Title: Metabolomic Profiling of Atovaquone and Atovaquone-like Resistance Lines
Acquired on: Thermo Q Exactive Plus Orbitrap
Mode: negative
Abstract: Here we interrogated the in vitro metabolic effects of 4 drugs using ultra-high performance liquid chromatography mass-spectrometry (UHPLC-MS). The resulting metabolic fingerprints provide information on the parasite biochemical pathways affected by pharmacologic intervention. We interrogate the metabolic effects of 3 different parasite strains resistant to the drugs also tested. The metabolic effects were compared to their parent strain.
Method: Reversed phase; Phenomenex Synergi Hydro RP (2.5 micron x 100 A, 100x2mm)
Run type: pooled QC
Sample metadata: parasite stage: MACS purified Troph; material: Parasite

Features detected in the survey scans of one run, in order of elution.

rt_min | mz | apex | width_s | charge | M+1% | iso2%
7.43 | 230.869 | 9.2e4 | 3 | - | - | -
7.44 | 208.953 | 5.8e5 | 8 | - | - | -
7.44 | 119.032 | 4.3e5 | 4 | - | - | -
7.44 | 117.036 | 4.0e5 | 4 | - | - | -
7.44 | 190.971 | 3.1e5 | 4 | - | - | -
7.44 | 139.038 | 3.1e5 | 4 | - | - | -
7.44 | 164.927 | 2.2e5 | 4 | - | - | -
7.44 | 137.043 | 2.0e5 | 4 | - | - | -
7.44 | 152.019 | 1.4e5 | 4 | - | - | -
7.44 | 143.971 | 1.3e5 | 4 | - | - | -
7.44 | 165.035 | 1.1e5 | 4 | - | - | -
7.44 | 163.039 | 9.8e4 | 7 | - | - | -
7.44 | 618.984 | 9.3e4 | 5 | - | - | -
7.45 | 423.030 | 7.0e5 | 5 | 1 | 14 | 4
7.45 | 144.968 | 5.4e5 | 4 | - | - | -
7.45 | 191.020 | 4.3e5 | 6 | 1 | 8 | -
7.45 | 85.008 | 3.3e5 | 5 | - | - | -
7.45 | 273.218 | 2.9e5 | 4 | 1 | 15 | -
7.45 | 109.008 | 2.8e5 | 4 | - | - | -
7.45 | 149.043 | 2.5e5 | 4 | - | - | -
7.45 | 129.015 | 2.4e5 | 4 | - | - | -
7.45 | 154.975 | 2.0e5 | 7 | - | - | -
7.45 | 188.975 | 2.0e5 | 4 | - | - | -
7.45 | 521.006 | 2.0e5 | 5 | - | - | -
7.45 | 275.198 | 1.9e5 | 4 | - | - | -
7.45 | 141.976 | 1.8e5 | 4 | - | - | -
7.45 | 153.015 | 1.8e5 | 4 | - | - | -
7.45 | 280.239 | 1.8e5 | 4 | 1 | 19 | -
7.45 | 111.007 | 1.6e5 | 4 | - | - | -
7.45 | 189.974 | 1.6e5 | 4 | - | - | -
7.45 | 125.023 | 1.6e5 | 4 | - | - | -
7.45 | 111.004 | 1.5e5 | 4 | - | - | -
7.45 | 124.962 | 1.4e5 | 3 | - | - | -
7.45 | 108.012 | 1.3e5 | 4 | - | - | -
7.45 | 118.036 | 1.2e5 | 4 | - | - | -
7.45 | 348.195 | 1.2e5 | 4 | - | - | -
7.45 | 158.974 | 1.2e5 | 4 | - | - | -
7.45 | 222.938 | 1.2e5 | 4 | - | - | -
7.45 | 128.018 | 1.1e5 | 4 | - | - | -
7.45 | 296.187 | 1.1e5 | 4 | - | - | -
7.45 | 272.187 | 1.0e5 | 11 | - | - | -
7.45 | 187.978 | 9.8e4 | 4 | - | - | -
7.46 | 110.976 | 7.0e5 | 10 | - | - | -
7.46 | 402.092 | 4.5e5 | 5 | 1 | 12 | -
7.46 | 164.957 | 3.6e5 | 4 | - | - | -
7.46 | 264.952 | 2.9e5 | 4 | - | - | -
7.46 | 331.260 | 2.3e5 | 3 | - | - | -
7.46 | 234.976 | 2.3e5 | 10 | - | - | -
7.46 | 274.104 | 2.2e5 | 6 | - | - | -
7.46 | 198.918 | 1.9e5 | 13 | - | - | -
7.46 | 155.071 | 1.5e5 | 22 | - | - | -
7.46 | 175.097 | 1.5e5 | 5 | - | - | -
7.46 | 219.087 | 1.3e5 | 4 | - | - | -
7.46 | 232.119 | 1.2e5 | 18 | - | - | -
7.46 | 383.232 | 1.1e5 | 4 | - | - | -
7.46 | 235.119 | 1.1e5 | 6 | - | - | -
7.46 | 187.001 | 1.1e5 | 4 | - | - | -
7.46 | 102.020 | 1.0e5 | 6 | - | - | -
7.46 | 236.971 | 1.0e5 | 10 | - | - | -
7.47 | 127.001 | 4.1e5 | 5 | - | - | -
7.47 | 88.988 | 3.0e5 | 6 | - | - | -
7.47 | 201.017 | 2.2e5 | 3 | - | - | -
7.47 | 260.976 | 1.1e5 | 4 | - | - | -
7.48 | 265.169 | 7.3e5 | 4 | 1 | 13 | 31
7.48 | 223.020 | 1.6e5 | 4 | - | - | -
7.48 | 208.074 | 1.5e5 | 5 | - | - | -
7.48 | 164.889 | 1.5e5 | 4 | - | - | -
7.48 | 186.965 | 1.5e5 | 5 | - | - | -
7.48 | 202.987 | 1.3e5 | 5 | - | - | -
7.48 | 195.043 | 1.2e5 | 4 | - | - | -
7.48 | 162.888 | 9.7e4 | 4 | - | - | -
7.49 | 284.155 | 6.9e5 | 4 | 1 | 11 | 66
7.49 | 249.174 | 3.4e5 | 4 | 1 | 11 | 33
7.49 | 211.074 | 3.4e5 | 4 | 1 | 8 | 30
7.49 | 198.054 | 1.7e5 | 9 | - | - | -
7.49 | 210.090 | 1.5e5 | 5 | - | - | -
7.49 | 194.095 | 1.4e5 | 4 | - | - | -
7.49 | 250.158 | 9.3e4 | 4 | - | - | -
7.49 | 162.893 | 9.1e4 | 5 | - | - | -
7.50 | 270.140 | 5.3e5 | 4 | 1 | 12 | 65
7.50 | 116.972 | 4.4e5 | 4 | - | - | -
7.50 | 193.035 | 4.4e5 | 10 | - | - | -
7.50 | 156.925 | 4.3e5 | 11 | - | - | -
7.50 | 153.869 | 4.1e5 | 4 | - | - | -
7.50 | 155.866 | 2.9e5 | 3 | - | - | -
7.50 | 118.969 | 1.6e5 | 4 | - | - | -
7.50 | 149.045 | 1.3e5 | 14 | - | - | -
7.50 | 484.987 | 1.1e5 | 6 | - | - | -
7.50 | 248.142 | 1.1e5 | 5 | - | - | -
7.51 | 192.959 | 2.5e5 | 5 | - | - | -
7.51 | 154.869 | 1.8e5 | 5 | - | - | -
7.51 | 252.905 | 1.6e5 | 8 | - | - | -
7.51 | 349.054 | 1.4e5 | 8 | - | - | -
7.51 | 138.890 | 1.0e5 | 5 | - | - | -
7.52 | 193.816 | 2.5e5 | 5 | - | - | -
7.52 | 152.872 | 2.3e5 | 5 | - | - | -
7.52 | 162.839 | 1.3e5 | 7 | - | - | -
7.52 | 340.995 | 1.2e5 | 4 | - | - | -
7.52 | 160.842 | 1.2e5 | 8 | - | - | -
7.52 | 178.859 | 1.1e5 | 3 | - | - | -
7.53 | 201.802 | 4.8e5 | 5 | - | - | -
7.53 | 424.966 | 1.4e5 | 5 | - | - | -
7.53 | 489.041 | 1.1e5 | 5 | - | - | -
7.53 | 252.844 | 9.7e4 | 3 | - | - | -
7.54 | 236.799 | 6.4e5 | 7 | - | - | -
7.54 | 230.801 | 5.1e5 | 6 | - | - | -
7.54 | 231.803 | 4.5e5 | 7 | - | - | -
7.54 | 233.800 | 4.3e5 | 6 | - | - | -
7.54 | 228.804 | 4.3e5 | 7 | - | - | -
7.54 | 234.799 | 4.1e5 | 6 | - | - | -
7.54 | 232.801 | 4.1e5 | 7 | - | - | -
7.54 | 294.999 | 4.1e5 | 6 | 1 | 7 | 31
7.54 | 236.804 | 2.7e5 | 7 | - | - | -
7.54 | 238.801 | 2.6e5 | 7 | - | - | -
7.54 | 290.088 | 2.5e5 | 5 | 1 | 13 | -
7.54 | 233.803 | 2.5e5 | 7 | - | - | -
7.54 | 232.799 | 2.4e5 | 6 | - | - | -
7.54 | 235.800 | 2.4e5 | 7 | - | - | -
7.54 | 238.796 | 2.2e5 | 7 | - | - | -
7.54 | 235.797 | 1.4e5 | 6 | - | - | -
7.54 | 459.007 | 1.2e5 | 8 | - | - | -
7.55 | 234.802 | 6.7e5 | 7 | - | - | -
7.55 | 272.089 | 4.3e5 | 5 | 1 | 12 | -
7.55 | 264.988 | 3.0e5 | 5 | - | - | -
7.55 | 155.011 | 2.3e5 | 7 | - | - | -
7.55 | 178.859 | 1.8e5 | 7 | - | - | -
7.55 | 177.860 | 1.7e5 | 9 | - | - | -
7.55 | 236.796 | 1.5e5 | 6 | - | - | -
7.55 | 174.861 | 1.5e5 | 9 | - | - | -
7.55 | 316.981 | 1.4e5 | 7 | - | - | -
7.55 | 190.905 | 1.3e5 | 7 | - | - | -
7.55 | 208.867 | 1.2e5 | 24 | - | - | -
7.55 | 286.970 | 1.0e5 | 5 | - | - | -
7.55 | 182.861 | 9.4e4 | 10 | - | - | -
7.55 | 266.985 | 9.2e4 | 5 | - | - | -
7.56 | 180.859 | 2.4e5 | 9 | - | - | -
7.56 | 206.870 | 2.1e5 | 24 | - | - | -
7.59 | 203.098 | 4.7e5 | 23 | - | - | -
7.59 | 127.017 | 1.3e5 | 8 | - | - | -
7.60 | 146.032 | 3.0e5 | 5 | - | - | -
7.66 | 182.022 | 1.6e5 | 5 | - | - | -
7.66 | 96.922 | 9.4e4 | 13 | - | - | -
7.67 | 116.035 | 2.9e5 | 6 | 1 | 5 | -
7.67 | 124.991 | 1.8e5 | 5 | - | - | -
7.67 | 290.965 | 1.7e5 | 11 | - | - | -
7.67 | 127.017 | 1.7e5 | 11 | - | - | -
7.67 | 366.960 | 1.2e5 | 8 | - | - | -
7.68 | 230.962 | 1.8e5 | 11 | - | - | -
7.70 | 206.983 | 7.0e5 | 9 | 1 | 4 | 38
7.70 | 162.842 | 1.1e5 | 14 | - | - | -
7.71 | 228.965 | 5.1e5 | 11 | 1 | 3 | -
7.71 | 260.088 | 4.6e5 | 5 | 1 | 10 | -
7.71 | 164.839 | 1.0e5 | 24 | - | - | -
7.72 | 89.032 | 1.8e5 | 8 | - | - | -
7.73 | 148.864 | 2.2e5 | 12 | - | - | -
7.73 | 290.088 | 1.7e5 | 8 | - | - | -
7.74 | 146.032 | 3.5e5 | 10 | - | - | -
7.74 | 89.015 | 2.4e5 | 2 | - | - | -
7.75 | 146.867 | 6.0e5 | 16 | - | - | -
7.75 | 144.035 | 5.2e5 | 17 | - | - | -
7.75 | 89.033 | 3.4e5 | 5 | - | - | -
7.75 | 89.035 | 1.3e5 | 5 | - | - | -
7.77 | 144.870 | 6.7e5 | 15 | - | - | -
7.77 | 329.039 | 5.6e5 | 5 | - | - | -
7.77 | 364.164 | 2.2e5 | 18 | 1 | 13 | 54
7.77 | 362.167 | 1.5e5 | 18 | - | - | -
7.78 | 229.083 | 4.2e5 | 17 | 1 | 12 | -
7.78 | 269.054 | 4.0e5 | 6 | 1 | 11 | 34
7.78 | 255.098 | 2.9e5 | 17 | - | - | -
7.78 | 253.101 | 2.8e5 | 18 | - | - | -
7.79 | 119.035 | 5.6e5 | 7 | - | - | -
7.79 | 439.096 | 3.0e5 | 5 | 1 | 16 | 9
7.79 | 257.095 | 9.1e4 | 18 | - | - | -
7.80 | 255.002 | 5.6e5 | 5 | 1 | 5 | -
7.80 | 319.043 | 3.7e5 | 14 | 1 | 9 | -
7.80 | 114.020 | 2.7e5 | 5 | - | - | -
7.80 | 420.227 | 2.7e5 | 21 | 1 | 18 | 49
7.80 | 173.057 | 2.5e5 | 6 | - | - | -
7.80 | 140.986 | 2.5e5 | 14 | - | - | -
7.80 | 193.002 | 2.3e5 | 5 | - | - | -
7.80 | 158.022 | 2.3e5 | 5 | - | - | -
7.80 | 418.229 | 2.0e5 | 20 | 1 | 24 | -
7.80 | 325.115 | 2.0e5 | 9 | 1 | 22 | -
7.80 | 214.984 | 1.5e5 | 5 | - | - | -
7.80 | 162.842 | 1.1e5 | 14 | - | - | -
7.80 | 194.999 | 9.4e4 | 5 | - | - | -
7.81 | 239.044 | 4.7e5 | 6 | - | - | -
7.81 | 89.016 | 3.3e5 | 2 | - | - | -
7.81 | 241.041 | 1.5e5 | 6 | - | - | -
7.81 | 89.040 | 1.0e5 | 5 | - | - | -
7.82 | 89.033 | 3.0e5 | 4 | - | - | -
7.83 | 89.016 | 2.3e5 | 2 | - | - | -
7.83 | 179.056 | 2.2e5 | 9 | - | - | -
7.83 | 190.905 | 1.2e5 | 8 | - | - | -
7.83 | 149.045 | 1.1e5 | 7 | - | - | -
7.84 | 94.925 | 6.6e5 | 27 | - | - | -
7.84 | 290.099 | 1.5e5 | 8 | - | - | -
7.85 | 252.881 | 5.4e5 | 6 | - | - | -
7.85 | 357.070 | 3.7e5 | 5 | 1 | 11 | -
7.85 | 250.880 | 3.5e5 | 6 | - | - | -
7.85 | 249.881 | 3.4e5 | 7 | - | - | -
7.85 | 246.882 | 3.2e5 | 5 | - | - | -
7.85 | 216.928 | 2.9e5 | 14 | - | - | -
7.85 | 248.880 | 2.3e5 | 6 | - | - | -
7.85 | 251.881 | 2.2e5 | 7 | - | - | -
7.85 | 274.104 | 1.9e5 | 5 | - | - | -
7.85 | 371.051 | 1.9e5 | 5 | - | - | -
7.85 | 254.883 | 1.8e5 | 7 | - | - | -
7.85 | 254.878 | 1.7e5 | 5 | - | - | -
7.85 | 94.981 | 1.2e5 | 32 | - | - | -
7.85 | 251.878 | 1.2e5 | 6 | - | - | -
7.85 | 212.887 | 1.1e5 | 12 | - | - | -
7.85 | 326.076 | 1.1e5 | 6 | - | - | -
7.85 | 387.045 | 1.0e5 | 6 | - | - | -
7.86 | 399.083 | 6.6e5 | 4 | 1 | 11 | -
7.86 | 136.026 | 3.6e5 | 7 | - | - | -
7.86 | 256.996 | 3.2e5 | 6 | - | - | -
7.86 | 132.900 | 2.7e5 | 14 | - | - | -
7.86 | 318.996 | 1.7e5 | 6 | - | - | -
7.86 | 89.032 | 1.5e5 | 5 | - | - | -
7.86 | 116.035 | 1.5e5 | 7 | - | - | -
7.86 | 252.877 | 1.1e5 | 5 | - | - | -
7.87 | 429.057 | 2.0e5 | 5 | 1 | 18 | -
7.87 | 258.993 | 9.9e4 | 6 | - | - | -
7.88 | 326.989 | 2.3e5 | 12 | - | - | -
7.88 | 298.963 | 1.9e5 | 5 | - | - | -
7.89 | 187.042 | 4.3e5 | 10 | - | - | -
7.89 | 156.925 | 3.3e5 | 35 | - | - | -
7.89 | 148.980 | 3.3e5 | 20 | - | - | -
7.89 | 247.013 | 2.2e5 | 16 | - | - | -
7.89 | 227.030 | 1.8e5 | 5 | - | - | -
7.89 | 286.970 | 1.6e5 | 12 | - | - | -
7.89 | 179.034 | 1.5e5 | 7 | - | - | -
7.89 | 183.025 | 1.3e5 | 8 | - | - | -
7.89 | 186.045 | 1.1e5 | 9 | - | - | -
7.89 | 170.911 | 1.0e5 | 11 | - | - | -
7.89 | 252.905 | 1.0e5 | 12 | - | - | -
7.89 | 222.969 | 9.1e4 | 11 | - | - | -
7.90 | 189.057 | 3.4e5 | 7 | - | - | -
7.90 | 187.001 | 3.1e5 | 21 | - | - | -
7.90 | 114.024 | 2.6e5 | 8 | - | - | -
7.90 | 134.031 | 2.2e5 | 8 | - | - | -
7.90 | 153.869 | 1.6e5 | 23 | - | - | -
7.90 | 196.895 | 9.3e4 | 19 | - | - | -
7.91 | 180.007 | 2.0e5 | 6 | - | - | -
7.91 | 181.030 | 1.8e5 | 7 | - | - | -
7.91 | 133.031 | 1.5e5 | 12 | - | - | -
7.91 | 155.866 | 1.1e5 | 25 | - | - | -
7.92 | 129.032 | 2.0e5 | 7 | - | - | -
7.93 | 168.914 | 1.3e5 | 14 | - | - | -
7.93 | 257.004 | 9.8e4 | 12 | - | - | -
7.94 | 257.078 | 5.0e5 | 4 | 1 | 12 | -
7.94 | 119.035 | 4.7e5 | 54 | 1 | 6 | -
7.94 | 240.049 | 2.2e5 | 6 | - | - | -
7.94 | 218.067 | 2.2e5 | 5 | - | - | -
7.94 | 286.024 | 1.2e5 | 5 | - | - | -
7.95 | 216.093 | 4.6e5 | 23 | - | - | -
7.95 | 218.090 | 3.0e5 | 21 | - | - | -
7.95 | 247.994 | 1.5e5 | 6 | - | - | -
7.96 | 300.049 | 3.2e5 | 8 | - | - | -
7.96 | 85.008 | 2.4e5 | 25 | - | - | -
7.96 | 128.025 | 1.0e5 | 5 | - | - | -
7.97 | 192.958 | 4.8e5 | 29 | 1 | 5 | 36
7.97 | 156.991 | 1.9e5 | 7 | - | - | -
7.97 | 210.090 | 1.3e5 | 29 | - | - | -
7.97 | 128.050 | 1.1e5 | 4 | - | - | -
7.97 | 139.038 | 1.1e5 | 25 | - | - | -
7.97 | 208.074 | 1.0e5 | 28 | - | - | -
7.97 | 287.052 | 4.9e5 | 5 | 1 | 10 | -
7.97 | 286.152 | 2.0e5 | 27 | 1 | 15 | 21
7.99 | 272.155 | 1.2e5 | 27 | - | - | -
7.99 | 248.142 | 1.1e5 | 30 | - | - | -
8.00 | 284.155 | 3.3e5 | 26 | - | - | -
8.00 | 165.035 | 9.8e4 | 25 | - | - | -
8.01 | 240.028 | 1.1e5 | 5 | - | - | -
8.01 | 88.988 | 1.0e5 | 25 | - | - | -
8.01 | 311.015 | 9.1e4 | 11 | - | - | -
8.02 | 265.169 | 1.8e5 | 28 | - | - | -
8.02 | 161.889 | 1.0e5 | 28 | - | - | -
8.03 | 146.962 | 2.5e5 | 7 | - | - | -
8.03 | 248.975 | 1.2e5 | 8 | - | - | -
8.03 | 133.014 | 1.0e5 | 35 | - | - | -
8.04 | 246.978 | 4.1e5 | 8 | - | - | -
8.04 | 370.010 | 3.9e5 | 7 | 1 | 10 | 30
8.04 | 192.988 | 3.1e5 | 7 | - | - | -
8.04 | 168.944 | 3.0e5 | 7 | - | - | -
8.04 | 432.010 | 2.9e5 | 8 | 1 | 13 | -
8.04 | 208.962 | 2.0e5 | 7 | - | - | -
8.04 | 147.030 | 1.3e5 | 8 | - | - | -
8.04 | 391.992 | 9.7e4 | 7 | - | - | -
8.05 | 290.043 | 4.0e5 | 7 | 1 | 11 | -
8.05 | 201.017 | 2.2e5 | 41 | - | - | -
8.05 | 669.074 | 1.6e5 | 5 | 1 | 24 | -
8.05 | 131.010 | 1.0e5 | 27 | - | - | -
8.06 | 229.156 | 1.3e5 | 24 | - | - | -
8.06 | 416.036 | 1.1e5 | 8 | - | - | -
8.07 | 345.276 | 1.6e5 | 35 | - | - | -
8.07 | 188.963 | 9.2e4 | 26 | - | - | -
8.08 | 239.059 | 2.9e5 | 6 | 1 | 10 | 30
8.08 | 285.086 | 2.0e5 | 7 | 1 | 15 | -
8.08 | 301.059 | 1.4e5 | 5 | - | - | -
8.08 | 261.041 | 1.2e5 | 6 | - | - | -
8.10 | 139.017 | 1.1e5 | 22 | - | - | -
8.11 | 289.033 | 4.9e5 | 16 | - | - | -
8.11 | 211.074 | 4.6e5 | 28 | 1 | 9 | 34
8.11 | 267.065 | 4.0e5 | 13 | 1 | 8 | -
8.11 | 186.966 | 2.5e5 | 28 | - | - | -
8.11 | 155.011 | 1.7e5 | 26 | - | - | -
8.12 | 154.015 | 1.1e5 | 28 | - | - | -
8.13 | 151.038 | 1.4e5 | 21 | - | - | -
8.13 | 271.037 | 1.2e5 | 7 | - | - | -
8.13 | 264.137 | 9.7e4 | 30 | - | - | -
8.14 | 153.015 | 1.4e5 | 28 | - | - | -
8.15 | 164.889 | 1.1e5 | 27 | - | - | -
8.16 | 195.043 | 1.4e5 | 27 | - | - | -
8.16 | 109.008 | 1.4e5 | 26 | - | - | -
8.16 | 129.015 | 1.3e5 | 19 | - | - | -
8.16 | 208.983 | 1.2e5 | 30 | - | - | -
8.17 | 205.983 | 2.7e5 | 12 | - | - | -
8.17 | 149.043 | 2.2e5 | 22 | - | - | -
8.17 | 215.054 | 1.6e5 | 22 | - | - | -
8.17 | 152.019 | 1.0e5 | 28 | - | - | -
8.18 | 281.978 | 1.3e5 | 10 | - | - | -
8.20 | 118.969 | 3.4e5 | 28 | - | - | -
8.20 | 119.032 | 1.5e5 | 25 | - | - | -
8.21 | 160.999 | 5.4e5 | 21 | 1 | 5 | -
8.21 | 164.957 | 1.9e5 | 17 | - | - | -
8.21 | 253.030 | 1.1e5 | 24 | - | - | -
8.22 | 180.842 | 2.0e5 | 5 | - | - | -
8.22 | 157.012 | 2.0e5 | 29 | - | - | -
8.23 | 116.893 | 3.5e5 | 6 | - | - | -
8.23 | 178.844 | 1.8e5 | 5 | - | - | -
8.23 | 118.890 | 1.3e5 | 5 | - | - | -
8.23 | 102.957 | 1.1e5 | 23 | - | - | -
8.23 | 162.920 | 1.0e5 | 5 | - | - | -
8.23 | 160.922 | 1.0e5 | 6 | - | - | -
8.23 | 198.975 | 9.8e4 | 24 | - | - | -
8.24 | 299.006 | 6.0e5 | 21 | 1 | 9 | -
8.24 | 114.896 | 3.9e5 | 5 | - | - | -
8.24 | 112.986 | 2.5e5 | 86 | - | - | -
8.25 | 202.987 | 5.6e5 | 22 | - | - | -
8.25 | 329.018 | 3.5e5 | 4 | 1 | 12 | -
8.25 | 265.050 | 3.4e5 | 5 | 1 | 10 | 46
8.25 | 327.020 | 3.2e5 | 5 | - | - | -
8.25 | 260.976 | 1.4e5 | 20 | - | - | -
8.25 | 284.990 | 1.3e5 | 15 | - | - | -
8.26 | 162.996 | 1.9e5 | 19 | - | - | -
8.26 | 181.009 | 9.3e4 | 13 | - | - | -
8.27 | 283.070 | 3.3e5 | 5 | 1 | 9 | 35
8.27 | 209.004 | 2.8e5 | 15 | - | - | -
8.27 | 307.080 | 2.5e5 | 2 | - | - | -
8.27 | 305.023 | 1.9e5 | 15 | - | - | -
8.27 | 329.097 | 1.1e5 | 6 | - | - | -
8.27 | 220.996 | 9.9e4 | 25 | - | - | -
8.28 | 254.959 | 2.3e5 | 23 | - | - | -
8.28 | 322.045 | 1.8e5 | 8 | - | - | -
8.29 | 149.045 | 1.6e5 | 53 | - | - | -
8.29 | 237.091 | 1.3e5 | 24 | - | - | -
8.29 | 125.023 | 1.2e5 | 24 | - | - | -
8.30 | 143.991 | 1.5e5 | 11 | - | - | -
8.31 | 129.015 | 1.0e5 | 6 | - | - | -
8.33 | 251.071 | 4.0e5 | 5 | 1 | 8 | -
8.33 | 175.097 | 1.0e5 | 46 | - | - | -
8.34 | 128.035 | 2.8e5 | 22 | - | - | -
8.34 | 364.035 | 2.4e5 | 12 | - | - | -
8.34 | 226.145 | 1.9e5 | 75 | 1 | 15 | -
8.34 | 330.054 | 1.7e5 | 12 | - | - | -
8.35 | 404.045 | 3.5e5 | 12 | 1 | 14 | -
8.35 | 426.035 | 2.5e5 | 15 | 1 | 12 | -
8.36 | 253.060 | 2.8e5 | 8 | 1 | 14 | 32
8.36 | 711.137 | 1.4e5 | 8 | 1 | 24 | -
8.37 | 342.053 | 1.5e5 | 9 | - | - | -
8.37 | 187.072 | 1.1e5 | 8 | - | - | -
8.38 | 307.075 | 6.9e5 | 8 | - | - | -
8.39 | 651.107 | 1.1e5 | 10 | - | - | -
8.40 | 635.142 | 7.2e5 | 9 | 1 | 21 | 8
8.40 | 272.089 | 2.9e5 | 8 | 1 | 12 | -
8.40 | 406.002 | 2.6e5 | 8 | 1 | 10 | -
8.40 | 491.085 | 2.2e5 | 9 | - | - | -
8.42 | 329.062 | 4.0e5 | 12 | - | - | -
8.42 | 405.057 | 1.4e5 | 11 | 1 | 23 | -
8.46 | 410.062 | 1.4e5 | 14 | - | - | -
8.49 | 215.033 | 2.7e5 | 8 | - | - | -
8.49 | 145.087 | 2.0e5 | 54 | - | - | -
8.49 | 235.119 | 1.2e5 | 40 | - | - | -
8.49 | 303.049 | 1.0e5 | 13 | - | - | -
8.50 | 229.012 | 7.1e5 | 10 | - | - | -
8.50 | 159.103 | 6.7e5 | 53 | - | - | -
8.50 | 322.044 | 2.8e5 | 10 | 1 | 10 | -
8.50 | 145.050 | 1.4e5 | 22 | - | - | -
8.50 | 119.032 | 1.3e5 | 16 | - | - | -
8.50 | 109.008 | 1.1e5 | 13 | - | - | -
8.53 | 155.071 | 2.3e5 | 87 | 1 | 9 | -
8.53 | 156.925 | 1.5e5 | 16 | - | - | -
8.54 | 196.092 | 5.7e5 | 18 | - | - | -
8.54 | 195.099 | 1.5e5 | 18 | - | - | -
8.54 | 94.925 | 9.3e4 | 15 | - | - | -
8.58 | 146.983 | 2.0e5 | 16 | - | - | -
8.58 | 162.996 | 1.9e5 | 16 | - | - | -
8.59 | 222.999 | 1.9e5 | 19 | - | - | -
